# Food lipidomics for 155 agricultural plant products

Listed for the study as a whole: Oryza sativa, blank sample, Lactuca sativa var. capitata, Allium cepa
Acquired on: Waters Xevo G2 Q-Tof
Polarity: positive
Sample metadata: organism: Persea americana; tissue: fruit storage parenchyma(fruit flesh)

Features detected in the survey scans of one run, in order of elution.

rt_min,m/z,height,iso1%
0.86,139.113,5.0e2,-
0.86,468.279,3.2e2,-
0.87,436.285,8.4e2,-
0.87,367.251,7.5e2,-
0.87,345.261,6.9e2,-
0.87,400.311,3.5e2,-
0.87,142.940,3.4e2,-
0.87,256.231,3.1e2,-
0.88,460.328,1.2e3,43
0.88,437.370,8.9e2,-
0.88,339.252,7.7e2,-
0.88,295.146,4.2e2,-
0.89,448.326,6.5e2,-
0.89,129.103,6.3e2,-
0.89,226.183,5.3e2,-
0.89,349.239,4.8e2,-
0.89,377.323,3.6e2,-
0.89,427.262,3.1e2,-
0.90,351.254,1.4e3,-
0.90,399.317,1.0e3,-
0.90,146.984,5.1e2,-
0.90,257.177,4.7e2,-
0.90,333.242,2.5e3,29
0.90,467.262,1.4e3,-
0.90,463.309,1.1e3,-
0.90,315.228,1.0e3,-
0.90,275.235,7.1e2,-
0.91,437.376,1.3e3,26
0.91,453.278,5.4e2,-
0.91,301.255,4.9e2,-
0.91,455.295,4.7e2,-
0.91,434.266,3.7e2,-
0.91,219.140,3.1e2,-
0.91,352.257,8.1e2,-
0.91,118.086,7.6e2,-
0.91,355.279,4.5e2,-
0.91,129.099,3.7e2,-
0.92,462.310,3.8e3,-
0.92,351.251,1.8e3,-
0.92,333.299,1.1e3,-
